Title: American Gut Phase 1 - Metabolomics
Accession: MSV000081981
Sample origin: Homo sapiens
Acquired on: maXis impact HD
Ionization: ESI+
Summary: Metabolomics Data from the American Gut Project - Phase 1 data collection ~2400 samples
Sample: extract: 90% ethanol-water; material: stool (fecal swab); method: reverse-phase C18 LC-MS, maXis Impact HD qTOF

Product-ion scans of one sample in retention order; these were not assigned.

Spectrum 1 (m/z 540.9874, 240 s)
89.0590; 100
133.0853; 83
177.1129; 80
144.0777; 29
188.1036; 25
221.1395; 23
166.0893; 21
210.1187; 20
265.1613; 19
199.1257; 15
155.0978; 15
124.0827; 13
287.1877; 13
102.0669; 11
283.1758; 11
254.1424; 11
243.1514; 10
131.0694; 9
111.0718; 8
305.9863; 8
437.2400; 8
134.0903; 7
103.0378; 7
198.7685; 7
293.1831; 7
535.5920; 6
538.7690; 6
276.1565; 6
393.2139; 6
182.0648; 6
213.7857; 6
147.0375; 6
175.0973; 6
232.1197; 6
161.0066; 6
349.1816; 6

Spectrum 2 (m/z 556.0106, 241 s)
133.0857; 100
177.1115; 58
89.0593; 51
554.2434; 33
155.0981; 32
188.1040; 30
102.0677; 22
146.0957; 16
166.0906; 16
221.1416; 14
80.0552; 13
254.1463; 13
393.2086; 12
144.0768; 12
211.1189; 12
210.1104; 12
243.1553; 12
175.0983; 12
254.1326; 11
279.8182; 11
364.1927; 10
199.1267; 8
455.3035; 8
500.2077; 8
345.8675; 8
209.8293; 8
192.1084; 7
553.3226; 7
541.2574; 7
201.9591; 7
227.1440; 7
287.2003; 7
147.0603; 6
234.0879; 6
537.3989; 6
131.0659; 6

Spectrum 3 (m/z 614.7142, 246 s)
133.0852; 100
177.1107; 45
89.0595; 33
166.0889; 25
221.1398; 24
613.0477; 19
199.1246; 17
301.8441; 16
144.0748; 14
261.1329; 13
102.0650; 13
243.1501; 12
188.1035; 10
276.1702; 10
612.2308; 10
309.1956; 9
595.3250; 9
239.1128; 9
146.0901; 8
231.0582; 8
437.2381; 8
302.1836; 8
240.1843; 7
254.1451; 7
601.0416; 7
612.8847; 7
420.3168; 7
190.0454; 7
323.8437; 7
359.2004; 7
361.2095; 7
569.0025; 7
168.1083; 7
295.6931; 7
571.2247; 7
256.0511; 6

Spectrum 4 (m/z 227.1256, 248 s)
227.1271; 100
199.0384; 12
113.0094; 11
114.9722; 10
124.1213; 10
173.0578; 10
113.9637; 9
97.0184; 7
102.0488; 7
107.0826; 7
144.9931; 7
116.9867; 6
185.1030; 6

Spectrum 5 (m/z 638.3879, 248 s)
133.0859; 100
177.1105; 60
89.0601; 59
221.1382; 34
168.1071; 31
199.1301; 29
353.2072; 21
243.1518; 20
87.0459; 18
301.1574; 18
134.0898; 16
385.1322; 16
635.4001; 15
593.3592; 13
636.7439; 13
155.0999; 13
233.0709; 13
303.1611; 13
617.3881; 13
80.0514; 12
188.1045; 12
573.3566; 12
124.0814; 12
405.7533; 12
441.2078; 11
103.0365; 11
343.0038; 11
636.0154; 11
204.0275; 10
352.9207; 10
455.1436; 10
458.2026; 10
470.4709; 10
511.2607; 10
388.1159; 10
365.1447; 10

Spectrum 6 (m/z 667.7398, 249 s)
133.0856; 100
221.1423; 55
177.1093; 53
89.0577; 51
144.0773; 39
276.1609; 22
80.0552; 20
168.1061; 16
190.1175; 16
622.7913; 16
153.0891; 15
665.7340; 15
252.1707; 14
457.2897; 14
199.1256; 13
315.2013; 13
265.1638; 12
264.1558; 11
519.0120; 11
331.1672; 11
463.2699; 11
220.0776; 10
397.8922; 10
475.1466; 10
210.1190; 10
349.0717; 10
651.0887; 10
184.0774; 10
299.1438; 10
664.4020; 10
159.1004; 9
197.0813; 9
261.1208; 9
398.2411; 9
664.7111; 9
666.1959; 9

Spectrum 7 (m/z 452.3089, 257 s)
452.3094; 100
406.3110; 11
156.0784; 11
115.0769; 7
121.1024; 7
415.3058; 5
388.2910; 4
414.3004; 4
146.0931; 4
321.0821; 4
306.8597; 4
211.1379; 3
307.0554; 3
286.9506; 3
262.1436; 3
355.2680; 3
345.2845; 3
255.2365; 3
95.0581; 3
173.1341; 2
174.0766; 2
271.9279; 2
325.7425; 2
243.2051; 2
448.2156; 2
356.2039; 2
411.1023; 2
240.9860; 2
353.2663; 2
307.2130; 2
407.2928; 2
415.2638; 2
270.1909; 2
290.1219; 2
329.0610; 2
407.9720; 2

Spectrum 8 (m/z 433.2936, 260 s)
433.2943; 100
415.2882; 89
183.1192; 23
416.2859; 22
357.2498; 13
299.1404; 12
414.2945; 10
300.1403; 9
267.1719; 9
397.2749; 8
301.1584; 8
147.1208; 8
249.1622; 7
143.0844; 7
131.0865; 7
138.0903; 7
161.0940; 6
128.0182; 6
197.1341; 6
416.8547; 5
227.1414; 5
145.1000; 5
210.1402; 5
211.1408; 5
133.0932; 5
209.1274; 5
343.6743; 5
121.0673; 5
181.1002; 5
193.0694; 5
93.0732; 5
151.0752; 5
183.1463; 5
417.3008; 5
159.0807; 4
174.1043; 4

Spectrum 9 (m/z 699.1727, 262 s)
89.0602; 100
133.0860; 74
177.1122; 56
146.0934; 36
199.1268; 33
102.0682; 30
168.1057; 26
124.0797; 24
265.1664; 18
221.1386; 17
87.0428; 16
131.0718; 15
113.0593; 14
175.0943; 14
243.1474; 11
309.1857; 11
166.0898; 11
204.0896; 11
287.1625; 9
256.1558; 7
80.0534; 7
190.1177; 7
639.3588; 7
117.0880; 7
185.7898; 7
144.0742; 6
155.1012; 6
154.0973; 6
224.1346; 6
696.4252; 6
88.0446; 5
241.1385; 5
199.0920; 5
358.8957; 5
626.3636; 5
680.4415; 5

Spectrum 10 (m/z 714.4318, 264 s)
133.0858; 100
89.0604; 56
221.1401; 55
177.1120; 32
146.0944; 20
80.0543; 20
102.0683; 19
124.0806; 19
155.1023; 18
199.1243; 17
144.0786; 17
210.1169; 16
232.1275; 16
117.0922; 14
131.0681; 11
178.1150; 10
87.0412; 10
219.1240; 8
175.0949; 8
265.1663; 8
358.8845; 7
168.1059; 7
618.3740; 7
202.1041; 7
224.0839; 7
410.0229; 7
702.3975; 7
166.0986; 6
243.1498; 6
303.8415; 6
302.1604; 6
188.1080; 6
309.1932; 6
657.3524; 6
287.1439; 6
353.7881; 6

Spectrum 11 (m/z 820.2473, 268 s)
133.0857; 100
177.1122; 100
89.0595; 67
221.1385; 59
243.1531; 43
117.0907; 34
287.1788; 27
124.0797; 25
199.1257; 25
87.0428; 21
168.1065; 21
155.0986; 21
309.1877; 20
102.0675; 20
265.1661; 18
113.0598; 17
90.0612; 17
146.0923; 16
190.1212; 15
818.7352; 12
234.1474; 12
817.9846; 11
212.1319; 11
485.3078; 11
178.1148; 10
175.0994; 10
397.2450; 9
353.2220; 8
166.0901; 8
266.1684; 8
503.3087; 8
371.2401; 8
300.1963; 8
812.5055; 7
161.1165; 7
271.1796; 7

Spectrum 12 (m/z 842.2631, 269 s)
89.0590; 100
177.1124; 91
133.0860; 59
221.1378; 51
199.1256; 39
146.0948; 37
265.1699; 30
243.1540; 28
124.0808; 24
102.0681; 19
117.0900; 19
309.1877; 17
839.5034; 13
190.1197; 12
161.1173; 11
230.1530; 10
840.0180; 10
839.7455; 10
234.1440; 9
287.1778; 9
212.1329; 9
635.3752; 9
80.0546; 9
285.8479; 8
87.0420; 8
107.0716; 8
134.0925; 7
131.0666; 7
115.0754; 7
280.1699; 7
244.1509; 7
705.4326; 7
397.2460; 7
90.0614; 6
529.3250; 6
175.0968; 6

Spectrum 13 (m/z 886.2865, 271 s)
89.0602; 100
177.1131; 60
133.0855; 60
243.1524; 36
221.1391; 35
265.1628; 25
155.0970; 23
87.0430; 22
124.0824; 21
102.0674; 19
281.1292; 18
287.1840; 15
397.2530; 13
298.1729; 12
159.0983; 11
287.6863; 11
587.4662; 11
656.0041; 11
415.2489; 11
85.8966; 10
687.6721; 10
142.9433; 10
370.7362; 10
499.0288; 10
883.4812; 10
191.7679; 9
233.0831; 9
613.3381; 9
704.7004; 9
824.9719; 9
166.0918; 9
217.0186; 9
353.2173; 9
730.2629; 9
867.0045; 9
882.2829; 9

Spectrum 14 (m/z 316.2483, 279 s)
316.2513; 100
85.0280; 87
314.2297; 29
257.1689; 10
86.0342; 9
255.1265; 7
300.6727; 7
246.0603; 7
224.1084; 6
279.2395; 6
106.0535; 6
193.1607; 6
256.1536; 5
215.1566; 5
252.1068; 5

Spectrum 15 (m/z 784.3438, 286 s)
784.3436; 100
360.0959; 18
163.1135; 17
362.1218; 13
347.1028; 12
361.1013; 11
333.1194; 10
453.0273; 10
348.1091; 10
476.1647; 10
161.0956; 9
344.2236; 9
95.0844; 8
753.3178; 8
292.8192; 8
373.1453; 8
545.2548; 8
556.8455; 8
119.0859; 8
201.1092; 8
168.0388; 7
291.1019; 7
526.7126; 7
197.1239; 7
210.0211; 7
437.1359; 7
692.3020; 7
194.0138; 7
237.1542; 7
643.2733; 7
107.0858; 7
149.0979; 7
270.2348; 7
184.9487; 6
262.1342; 6
263.1328; 6

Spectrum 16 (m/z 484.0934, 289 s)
275.0378; 100
277.0371; 66
158.9763; 62
160.9742; 52
129.0694; 24
210.0580; 23
276.0431; 20
278.0427; 12
192.0525; 9
161.9751; 9
177.0354; 6
154.1037; 5
481.1923; 5
321.6685; 5
159.9758; 4
279.0235; 4
350.6604; 4
159.0349; 4
233.1777; 3
270.0090; 3
481.2516; 3
81.0733; 3
146.0514; 3
178.0425; 3
219.1563; 3
290.0505; 3
484.0872; 3
141.0138; 3
396.4778; 3
131.0259; 3
275.2974; 3
453.1221; 3
99.0056; 3
126.0051; 3
158.9438; 3
193.0545; 3

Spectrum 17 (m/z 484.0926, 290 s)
275.0394; 100
158.9760; 73
277.0372; 63
160.9737; 31
210.0591; 26
129.0695; 24
192.0496; 21
276.0424; 16
292.0434; 8
141.0176; 8
484.0864; 7
124.9981; 7
481.2223; 6
392.1619; 6
174.0423; 6
193.0738; 6
211.0650; 6
352.6587; 6
203.0760; 5
165.0420; 5
112.0396; 5
465.5445; 5
129.0133; 5
159.9787; 5
298.3188; 4
124.0086; 4
255.9236; 4
458.5463; 4
429.1800; 4
131.0802; 4
291.2756; 4
164.0516; 4
424.9183; 4
90.0640; 4
401.1155; 4
239.1513; 3

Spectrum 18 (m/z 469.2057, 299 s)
469.2088; 100
409.1878; 26
467.2231; 23
147.1171; 14
148.1198; 13
149.0226; 13
349.1642; 11
119.0830; 8
298.1647; 8
407.2004; 8
105.0756; 7
424.5225; 7
91.0527; 6
175.1495; 6
207.1402; 6
467.2812; 6
281.9665; 6
390.0911; 6
383.0428; 6
161.9649; 6
83.0092; 5
236.0669; 5
434.0855; 5
155.1402; 5
416.9650; 5
249.1461; 5
287.1612; 5
291.0189; 5
409.2552; 5
351.1702; 4
410.1770; 4
411.1786; 4
116.0029; 4
337.2680; 4
350.1705; 4
412.2924; 4

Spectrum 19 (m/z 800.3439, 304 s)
362.1114; 100
442.1427; 76
800.3334; 54
443.1466; 46
347.1028; 36
750.2981; 30
444.1482; 28
783.3423; 26
784.3550; 25
363.1102; 25
361.1057; 24
364.1179; 21
785.3422; 20
751.3090; 19
348.1048; 19
336.1713; 17
770.3361; 17
752.3219; 17
231.1014; 17
372.1470; 16
782.3263; 16
133.0840; 15
413.1482; 15
355.0974; 14
482.1598; 14
491.0322; 13
679.2220; 13
483.1780; 13
219.0951; 12
344.0957; 12
362.0618; 12
475.1736; 12
510.1521; 12
177.0873; 12
505.2015; 12
331.1121; 11

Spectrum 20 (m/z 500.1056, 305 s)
275.0391; 100
224.0768; 90
158.9767; 86
277.0356; 65
160.9735; 40
206.0645; 19
129.0712; 10
498.1099; 9
196.9895; 9
276.0449; 9
500.1111; 8
162.9653; 8
279.0340; 8
161.9767; 8
225.0772; 6
278.0400; 6
276.0792; 6
130.0700; 6
133.0760; 6
124.0830; 5
498.2782; 5
391.1412; 5
123.0017; 5
199.1254; 4
113.0227; 4
274.7770; 4
467.2178; 4
155.0441; 3
137.0622; 3
157.0987; 3
243.7962; 3
462.6907; 3
101.0227; 3
103.0390; 3
411.1537; 3
458.5510; 3

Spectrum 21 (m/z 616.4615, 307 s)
616.4584; 100
243.9391; 75
540.0025; 62
245.9382; 56
287.9473; 48
175.1340; 47
289.9431; 47
351.9609; 47
247.9328; 45
393.9727; 44
212.9181; 43
475.9915; 43
246.9193; 41
558.0096; 41
204.9740; 39
352.9452; 36
309.9488; 34
477.9856; 34
269.9415; 34
331.9532; 34
274.9294; 34
290.9252; 33
117.0889; 32
413.9768; 31
254.9271; 30
248.9180; 28
291.2110; 28
373.9675; 27
229.9229; 26
329.9586; 23
228.9056; 23
292.9285; 22
285.9344; 20
131.0688; 19
208.9261; 19
232.9226; 18

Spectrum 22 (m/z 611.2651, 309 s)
611.2648; 100
491.2354; 16
131.0666; 15
431.2040; 15
89.0609; 14
551.2775; 14
309.1676; 12
371.1864; 12
145.1027; 11
343.1290; 11
80.0533; 11
173.1355; 11
491.1953; 11
180.1026; 10
323.2534; 10
606.1418; 10
553.2781; 10
159.1211; 10
171.0727; 10
177.1176; 9
351.2175; 9
295.2124; 9
124.0793; 8
139.1070; 8
352.0266; 8
541.5638; 8
171.1226; 8
187.1068; 8
245.1381; 8
248.1552; 8
481.1684; 8
555.5959; 8
591.3651; 8
122.0660; 7
317.1760; 7
409.1715; 7

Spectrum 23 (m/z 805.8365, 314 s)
383.0883; 100
776.3171; 66
384.0943; 38
369.0872; 35
805.8414; 33
748.3225; 31
777.3194; 29
663.2873; 27
749.3241; 25
347.1014; 23
716.2975; 23
662.2831; 22
568.1374; 12
506.1741; 10
750.3342; 10
540.1470; 9
370.0909; 9
362.1119; 9
385.0966; 9
717.2981; 8
454.0897; 8
382.0801; 7
664.2902; 7
722.2987; 7
436.0823; 7
550.1270; 7
551.1327; 7
778.3239; 6
163.1133; 6
754.3295; 6
507.1811; 6
534.1675; 5
593.2101; 5
718.3066; 5
477.1310; 5
535.1715; 5

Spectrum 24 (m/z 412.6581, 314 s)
397.1464; 100
285.0776; 27
367.1396; 19
227.0485; 16
228.0489; 12
279.0757; 11
314.0922; 11
361.1018; 8
280.0853; 8
382.6524; 8
191.0369; 8
362.1156; 8
400.0551; 7
406.1405; 7
269.0603; 6
211.0332; 6
209.0475; 6
360.1010; 6
376.1393; 6
199.0491; 5
351.1815; 5
396.1250; 5
398.6512; 5
271.0787; 5
349.1268; 5

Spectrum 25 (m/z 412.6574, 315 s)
397.1476; 100
367.1375; 35
285.0762; 29
279.0757; 24
376.1447; 21
227.0500; 16
362.1151; 14
397.6515; 13
210.0533; 13
249.0798; 12
225.0460; 11
294.0823; 10
361.1068; 9
261.0710; 9
323.0944; 8
351.1828; 8
398.1504; 8
269.0611; 7
211.0431; 7
218.0417; 7
280.0852; 7
276.0707; 7
119.0884; 7
399.1469; 7
190.0408; 7
314.0849; 6

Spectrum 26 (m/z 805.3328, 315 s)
383.0889; 100
776.3173; 90
369.0860; 52
805.3372; 51
384.0930; 48
748.3230; 33
777.3209; 30
749.3282; 27
347.1016; 25
716.2914; 25
662.2835; 24
663.2921; 24
540.1467; 16
362.1131; 11
550.1333; 10
436.0828; 10
722.3065; 10
151.0762; 10
568.1416; 10
778.3181; 10
717.2946; 10
750.3281; 10
506.1719; 9
370.0847; 9
664.2969; 9
507.1740; 9
454.0917; 8
385.0990; 8
460.0850; 7
718.3053; 7
123.0806; 7
754.3232; 7
348.1038; 6
534.1689; 6
558.1542; 6
569.1386; 6

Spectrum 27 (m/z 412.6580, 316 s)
397.1481; 100
367.1339; 51
227.0478; 33
280.0785; 25
398.6522; 22
279.0803; 19
285.0768; 15
376.1365; 15
220.0429; 14
383.1446; 13
406.1491; 12
306.1057; 11
149.1297; 10
267.0541; 10
286.0881; 10
399.1479; 10
405.6502; 10
294.0850; 9
380.8409; 9
410.2822; 9
190.0459; 9
276.0863; 9
351.1923; 9
410.2245; 9
363.1168; 8

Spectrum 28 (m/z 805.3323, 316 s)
383.0879; 100
776.3184; 77
384.0928; 48
369.0855; 42
748.3183; 40
749.3224; 31
805.3352; 31
662.2839; 29
777.3152; 28
663.2932; 27
347.1039; 26
716.2961; 23
540.1451; 13
506.1701; 13
750.3326; 11
550.1293; 11
385.0971; 10
477.1326; 9
664.2952; 8
436.0804; 8
722.3046; 8
348.1063; 8
717.2939; 8
535.1711; 8
370.0864; 7
778.3237; 7
454.0955; 7
568.1366; 7
362.1152; 7
507.1795; 6
792.2830; 6
151.0761; 6
382.0772; 6
460.0772; 5
592.2028; 5
593.2122; 5

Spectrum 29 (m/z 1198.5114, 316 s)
808.3444; 100
786.3614; 67
809.3400; 48
787.3670; 39
754.3362; 33
755.3359; 14
568.1346; 13
151.0734; 11
810.3476; 10
540.1427; 9
550.1248; 9
756.3384; 9
792.2781; 9
541.1484; 8
776.3068; 8
600.1646; 7
788.3657; 7
554.1266; 6
569.1401; 6
582.1617; 6
583.1578; 6
810.2839; 6
558.1643; 6
777.3096; 6
551.1293; 6
608.1779; 5
824.3080; 5
362.1152; 5
789.3796; 5
384.0966; 5
522.1370; 4
793.2640; 4
363.1151; 4
400.0648; 4
786.2711; 4
133.0983; 4

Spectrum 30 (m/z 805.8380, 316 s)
383.0867; 100
776.3120; 69
369.0856; 48
384.0961; 42
805.8365; 40
748.3212; 36
777.3168; 35
749.3239; 29
716.2964; 29
662.2836; 28
663.2834; 26
347.1022; 25
717.2980; 17
750.3268; 13
506.1691; 11
385.0966; 10
722.3031; 10
348.1060; 9
540.1456; 9
664.2933; 9
362.1135; 9
551.1279; 8
786.3687; 8
568.1317; 8
370.0902; 8
535.1835; 8
454.0928; 7
534.1644; 7
550.1335; 7
802.3583; 7
718.3030; 6
477.1267; 6
507.1783; 6
754.3328; 6
190.0860; 5
436.0826; 5

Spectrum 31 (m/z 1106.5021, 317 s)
808.3406; 100
809.3453; 34
810.3438; 14
776.3184; 11
777.3216; 6
347.1062; 6
662.2789; 6
749.3217; 6
369.0941; 5
383.0863; 5
716.2938; 5
384.0942; 3
663.2910; 3
754.3250; 3
748.3192; 3
540.1452; 2
808.2574; 2
811.3489; 2
592.1736; 2

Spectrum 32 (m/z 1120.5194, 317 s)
808.3400; 100
809.3478; 46
776.3122; 12
810.3441; 11
777.3121; 9
748.3216; 6
369.0890; 6
535.1701; 5
663.2902; 4
347.1029; 4
662.2877; 4
749.3201; 3
807.6804; 3
383.0862; 3
384.0909; 2
717.2794; 2
811.3408; 2
808.4619; 2
370.0998; 2
787.3495; 2
716.2864; 2

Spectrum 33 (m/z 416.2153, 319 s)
119.0856; 100
135.0803; 18
120.0897; 15
136.0820; 3
281.1391; 3
107.0861; 2
129.0538; 2
147.0654; 2
416.2118; 2

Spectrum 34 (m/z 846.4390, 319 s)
415.2186; 100
119.0859; 60
432.2418; 37
437.1923; 18
115.0801; 16
843.4036; 14
416.2162; 14
417.2156; 14
438.1967; 14
120.0931; 11
135.0785; 11
723.0922; 11
384.9992; 10
230.2512; 10
377.0879; 10
603.1719; 10
744.1022; 10
778.3505; 10
816.3221; 10
843.3523; 10
205.0992; 10
235.9627; 10
85.0376; 9
156.0968; 9
717.1168; 8
107.0369; 8
123.0790; 8
154.0942; 8
528.2335; 8
357.1438; 7
133.0681; 7
199.1152; 7
263.1258; 7
362.0958; 7
526.9850; 7
844.0101; 7

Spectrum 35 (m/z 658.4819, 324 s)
117.0904; 100
175.1333; 79
233.1736; 61
655.3481; 25
536.2868; 14
189.1682; 13
335.1797; 13
443.4037; 12
656.2675; 12
183.0018; 10
291.2176; 10
115.0737; 10
362.2247; 9
167.0742; 9
175.0663; 9
103.0755; 8
116.0627; 8
135.0986; 8
477.3026; 8
595.3198; 8
635.3218; 8
656.3371; 8
330.1969; 8
349.1764; 8
232.1322; 7
234.1758; 7
575.2704; 7
658.4783; 7
176.1409; 7
319.1213; 7
369.1943; 7
153.0189; 6
375.1510; 6
405.2930; 6
611.2664; 6
134.0873; 6

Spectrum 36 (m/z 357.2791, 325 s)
357.2796; 100
247.1710; 10
175.1467; 10
235.1669; 10
321.2528; 9
81.0686; 8
149.1347; 8
161.1301; 7
162.1362; 6
173.1329; 6
221.1559; 6
275.2043; 6
276.2043; 6
207.1348; 5
195.1393; 5
257.2273; 5
95.0854; 5
84.0814; 5
189.1628; 5
107.0852; 5
187.1399; 5
297.2006; 4
203.1803; 4
247.2549; 4
305.1774; 4
339.2212; 4
215.1844; 4
85.0277; 4
160.1124; 4
233.1582; 4
289.2206; 4
331.0918; 4
114.1358; 3
243.2151; 3
83.0868; 3
141.0866; 3

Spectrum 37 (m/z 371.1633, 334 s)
371.1631; 100
346.2121; 20
369.2965; 15
123.1169; 14
338.0200; 13
260.1148; 9
199.1242; 8
329.0016; 8
353.2740; 8
293.2522; 8
121.0983; 8
328.3964; 7
281.1157; 7
311.2225; 6
318.2584; 6
278.0216; 6
324.3288; 6
329.1960; 6
351.1089; 6
241.0701; 5
277.0055; 4

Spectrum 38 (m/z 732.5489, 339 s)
732.5541; 100
175.1324; 34
233.1830; 31
131.0694; 30
729.3918; 24
371.1596; 23
117.0906; 23
157.1049; 22
243.1446; 21
457.2421; 21
730.4253; 21
349.2664; 19
537.2762; 19
193.1388; 18
297.1791; 18
417.2898; 18
694.6761; 18
367.1936; 17
371.2242; 17
374.2108; 17
140.0818; 16
369.2400; 16
729.4583; 16
197.0970; 15
393.4444; 15
596.3405; 15
228.1834; 15
715.5296; 15
89.0607; 14
120.0781; 14
467.1934; 14
477.2594; 14
678.4575; 14
291.2128; 14
669.2711; 14
301.1166; 13

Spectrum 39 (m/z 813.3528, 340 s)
813.3617; 100
811.3773; 34
753.3315; 22
693.3248; 13
751.3351; 13
810.3472; 10
754.3365; 9
252.1829; 8
809.3409; 8
288.1490; 7
753.2510; 6
155.0776; 6
271.1970; 6
141.0214; 6
595.1822; 6
811.0574; 6
117.0761; 5
732.3383; 5
752.3676; 5
181.0978; 5
311.2007; 5
203.1851; 5
220.1455; 5
421.7078; 5
470.1861; 5
700.0578; 5
144.0030; 5
239.1469; 5
439.2307; 5
681.3019; 5
168.0824; 5
300.1513; 5
701.3701; 5
195.1170; 4
571.2381; 4
185.1401; 4

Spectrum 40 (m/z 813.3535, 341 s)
813.3555; 100
811.3749; 71
753.3289; 22
809.3480; 22
195.1175; 19
251.1825; 17
693.3057; 15
754.3152; 15
511.2742; 13
732.3793; 13
237.1519; 12
370.0890; 11
453.2212; 11
571.2817; 11
371.2240; 11
133.0908; 10
751.3546; 10
809.4021; 10
518.3688; 9
227.0888; 9
196.1208; 8
222.1228; 8
484.3283; 8
495.1084; 8
631.3177; 8
752.3347; 8
197.1153; 8
444.7847; 8
810.3397; 8
101.0691; 7
243.1638; 7
313.2675; 7
167.0841; 7
289.0606; 7
467.2722; 7
646.3630; 7
